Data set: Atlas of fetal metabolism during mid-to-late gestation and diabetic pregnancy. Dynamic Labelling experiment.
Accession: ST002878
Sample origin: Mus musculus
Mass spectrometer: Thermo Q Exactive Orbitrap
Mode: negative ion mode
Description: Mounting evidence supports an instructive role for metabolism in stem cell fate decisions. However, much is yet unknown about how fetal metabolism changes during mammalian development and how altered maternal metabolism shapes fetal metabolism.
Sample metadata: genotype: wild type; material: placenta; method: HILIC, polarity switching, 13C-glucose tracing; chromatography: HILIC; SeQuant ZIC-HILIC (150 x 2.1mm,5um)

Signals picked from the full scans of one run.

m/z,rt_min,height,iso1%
252.0222,4.88,6.9e4,-
997.6222,4.88,6.6e4,54
196.0273,4.88,6.4e4,-
201.1120,4.88,4.7e4,-
194.0117,4.88,4.5e4,-
265.0934,4.88,4.1e4,-
244.1182,4.88,3.7e4,-
535.1522,4.88,3.7e4,-
190.0531,4.88,3.5e4,-
162.0758,4.88,3.4e4,-
501.2298,4.88,3.3e4,-
211.1076,4.88,2.9e4,-
283.1324,4.88,2.8e4,-
170.0940,4.88,2.5e4,-
852.4668,4.88,2.5e4,-
143.0811,4.88,2.5e4,-
116.0781,4.88,2.4e4,-
735.3881,4.88,2.3e4,-
307.1654,4.88,2.3e4,-
149.9852,4.88,2.2e4,-
618.3083,4.88,2.2e4,-
121.0393,4.88,2.1e4,-
116.0772,4.88,2.1e4,-
316.0653,4.88,1.8e4,-
216.0866,4.88,1.8e4,-
197.0920,4.88,1.7e4,-
177.0908,4.88,1.6e4,-
434.2108,4.88,1.6e4,-
174.0395,4.88,1.5e4,-
331.2665,4.88,1.4e4,-
207.1378,4.88,1.3e4,-
100.0390,4.93,2.0e5,-
322.0590,4.93,1.4e5,-
127.0498,4.93,1.1e5,-
307.0832,4.93,9.7e4,-
82.0284,4.93,8.0e4,-
236.1044,4.93,6.1e4,-
201.0868,4.93,4.0e4,-
283.0675,4.93,4.0e4,-
168.0402,4.93,3.8e4,-
169.0605,4.93,3.6e4,-
166.0454,4.93,3.4e4,-
191.0005,4.93,2.5e4,-
134.8637,4.93,2.2e4,-
374.2437,4.93,1.7e4,-
271.2271,4.93,1.5e4,-
240.0867,4.93,1.2e4,-
142.9972,4.99,2.3e5,-
173.0078,4.99,1.9e5,-
104.0339,4.99,1.4e5,-
406.1329,4.99,1.1e5,-
304.0836,4.99,1.1e5,-
84.0441,4.99,1.1e5,-
142.9909,4.99,5.2e4,-
185.0555,4.99,4.2e4,-
343.1133,4.99,2.1e4,-
730.3687,4.99,1.6e4,-
306.0757,4.99,1.4e4,-
98.0233,5.04,2.5e5,-
116.0491,5.04,2.5e5,-
320.1605,5.04,2.4e5,-
119.0335,5.04,1.5e5,-
478.1595,5.04,1.1e5,-
142.0648,5.04,7.3e4,-
176.0010,5.04,6.6e4,-
289.0547,5.04,6.2e4,-
70.0284,5.04,4.7e4,-
199.0713,5.04,4.0e4,-
447.2083,5.04,4.0e4,-
250.0559,5.04,3.9e4,-
186.0760,5.04,3.3e4,-
390.1327,5.04,2.6e4,-
396.1873,5.04,2.4e4,-
325.1505,5.04,2.3e4,-
136.0502,5.04,1.8e4,-
123.0550,5.04,1.7e4,-
105.0444,5.04,1.7e4,-
149.0594,5.04,1.4e4,-
195.0433,5.10,1.6e5,-
173.0554,5.10,1.4e5,-
366.1028,5.10,1.2e5,-
278.1236,5.10,1.1e5,-
79.9555,5.10,9.0e4,-
392.1250,5.10,8.9e4,-
265.0562,5.10,7.0e4,-
241.0375,5.10,6.7e4,-
158.0809,5.10,6.6e4,-
159.0914,5.10,5.2e4,-
337.0856,5.10,5.1e4,-
203.0913,5.10,4.4e4,-
203.0895,5.10,3.6e4,-
209.0226,5.10,3.0e4,-
210.0431,5.10,2.2e4,-
203.0664,5.15,1.8e5,-
154.0496,5.15,1.0e5,-
186.1123,5.15,8.6e4,-
106.9794,5.15,7.6e4,-
377.0466,5.15,6.6e4,-
336.0319,5.15,6.4e4,-
256.0931,5.15,4.5e4,-
